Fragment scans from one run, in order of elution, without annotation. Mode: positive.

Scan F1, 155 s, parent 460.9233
**high (> 33 %)** 229.1558 129.1050 215.1399
**mid (8–33 %)** 230.1581 231.1547 129.0654 245.1107 227.1137 282.1006 187.1482

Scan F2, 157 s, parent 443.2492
**high (> 33 %)** 229.1554
**mid (8–33 %)** 185.0924 187.1062 183.1485 213.0875 129.1016 230.1583 169.0977
**low (≤ 8 %)** 240.1320 188.0715

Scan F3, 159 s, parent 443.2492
**high (> 33 %)** 229.1552
**mid (8–33 %)** 129.1022 230.1587 215.1373 201.1154 187.1092 169.1015 230.1351 183.1460 197.0946

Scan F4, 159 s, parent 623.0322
**high (> 33 %)** 540.0065 623.0322 477.9894
**mid (8–33 %)** 558.0164 393.9705 475.9950 455.9886 415.9725 331.9544 413.9774

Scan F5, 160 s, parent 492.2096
**high (> 33 %)** 263.1386
**mid (8–33 %)** 184.0703 185.0559 167.0491 264.1434 202.0814 185.0941 217.1359 157.0617 143.0480

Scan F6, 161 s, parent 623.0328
**high (> 33 %)** 540.0060 623.0318 477.9890 558.0173
**mid (8–33 %)** 393.9700 475.9920 455.9880 413.9759 541.0096 415.9735

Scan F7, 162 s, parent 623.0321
**high (> 33 %)** 540.0062 623.0322 477.9901 558.0156
**mid (8–33 %)** 393.9705 475.9938 455.9886 415.9727 413.9780 331.9541

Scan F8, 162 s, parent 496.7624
**high (> 33 %)** 183.1492
**mid (8–33 %)** 252.1090 211.1450 110.0751 175.1073 215.1387 323.1777 351.1782 381.1489 226.1534

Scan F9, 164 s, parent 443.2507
**high (> 33 %)** 229.1555
**mid (8–33 %)** 230.1626 110.0746 185.0919 213.0876 129.1042 215.0976 141.1052 309.1487 136.0754

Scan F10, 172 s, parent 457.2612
**high (> 33 %)** 229.1555
**mid (8–33 %)** 263.1399 247.1118 344.1637 183.1489 183.1146 230.1551 326.1738 360.1923 264.1407

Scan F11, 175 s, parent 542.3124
**high (> 33 %)** 143.1201 229.1552 171.1130 311.1729
**mid (8–33 %)** 460.2600 212.1403 254.1519 329.1907 213.0904 169.1368

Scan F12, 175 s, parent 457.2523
**high (> 33 %)** 229.1562 263.1403 360.1925
**mid (8–33 %)** 247.1066 230.1608 136.0767 120.0798 178.0910 264.1483 126.0577

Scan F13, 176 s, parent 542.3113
**high (> 33 %)** 143.1198 329.1819 460.2495 171.1124 410.2456 228.1349 311.1694 169.1326
**mid (8–33 %)** 240.1351 382.2515

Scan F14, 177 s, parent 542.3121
**high (> 33 %)** 143.1192 171.1146 311.1725
**mid (8–33 %)** 169.1344 410.2434 460.2532 382.2446 197.1646 296.1779 329.1768

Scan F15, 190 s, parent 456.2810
**high (> 33 %)** 229.1543 200.1417
**mid (8–33 %)** 155.1216 183.1093 116.0682 170.0618 263.1369 201.1236 297.1170
**low (≤ 8 %)** 183.1531

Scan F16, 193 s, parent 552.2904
**high (> 33 %)** 529.3024 319.1612 215.1046 120.0830 204.1367 326.1714 262.1198 187.1073 263.1008 169.0973

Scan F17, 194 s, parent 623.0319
**high (> 33 %)** 540.0061 623.0322 477.9893
**mid (8–33 %)** 558.0178 475.9939 393.9708 455.9881 413.9777 415.9730 331.9531

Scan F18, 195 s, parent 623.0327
**high (> 33 %)** 540.0068 623.0322 477.9887 558.0155
**mid (8–33 %)** 475.9939 393.9690 455.9859 413.9775 415.9724 541.0104

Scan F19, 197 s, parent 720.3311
**high (> 33 %)** 533.2350 284.1420 256.1490
**mid (8–33 %)** 534.2360 341.1608 130.0658 159.0962 512.2007 515.2285 193.0812

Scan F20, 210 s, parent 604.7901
**high (> 33 %)** 302.1481
**mid (8–33 %)** 303.1511 512.2121 205.0956 188.0707 513.2196 283.1352
**low (≤ 8 %)** 302.0904 102.0593 186.0771

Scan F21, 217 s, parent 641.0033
**high (> 33 %)** 602.0220
**mid (8–33 %)** 603.0272 641.0059 582.0259 539.9949
**low (≤ 8 %)** 516.9384 517.9957 623.2313 353.9278 540.8687

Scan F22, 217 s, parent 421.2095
**high (> 33 %)** 243.0888 378.1509
**mid (8–33 %)** 244.0943 379.1519 136.0785 187.0921 115.0898
**low (≤ 8 %)** 129.1049 331.1980 238.0497

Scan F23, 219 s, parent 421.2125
**high (> 33 %)** 243.0889 378.1485
**mid (8–33 %)** 244.0905 379.1555
**low (≤ 8 %)** 360.1483 317.1584 271.1391 282.8925 357.9771 227.0553

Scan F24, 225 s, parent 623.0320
**high (> 33 %)** 540.0058 623.0320 477.9896 558.0156
**mid (8–33 %)** 475.9951 393.9699 455.9879 413.9763 415.9722 331.9541

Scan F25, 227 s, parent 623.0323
**high (> 33 %)** 540.0057 623.0325 477.9889
**mid (8–33 %)** 558.0160 475.9939 393.9704 455.9867 413.9769 331.9536 415.9724

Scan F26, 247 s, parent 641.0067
**high (> 33 %)** 602.0239
**mid (8–33 %)** 603.0247 640.9974
**low (≤ 8 %)** 351.1682 539.9929 601.9333 331.2159 338.9927 499.9945 639.3063

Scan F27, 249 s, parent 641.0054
**high (> 33 %)** 602.0245
**mid (8–33 %)** 603.0275 517.9976 582.0118 538.0154
**low (≤ 8 %)** 330.9453 238.0779 540.0094 120.9816 596.2940

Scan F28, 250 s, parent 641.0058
**high (> 33 %)** 602.0242
**mid (8–33 %)** 603.0190 637.9784 641.0021 619.9688
**low (≤ 8 %)** 601.9429 622.0441 518.0178 450.8727 420.0834

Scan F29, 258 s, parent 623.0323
**high (> 33 %)** 540.0059 623.0317 477.9889 558.0163
**mid (8–33 %)** 475.9919 393.9699 455.9869 415.9724 413.9770 541.0085

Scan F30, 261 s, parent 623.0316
**high (> 33 %)** 540.0058 623.0316 477.9901 558.0157
**mid (8–33 %)** 475.9942 393.9711 455.9881 415.9713 413.9774 331.9543

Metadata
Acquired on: maXis
This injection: run type: blank
Title: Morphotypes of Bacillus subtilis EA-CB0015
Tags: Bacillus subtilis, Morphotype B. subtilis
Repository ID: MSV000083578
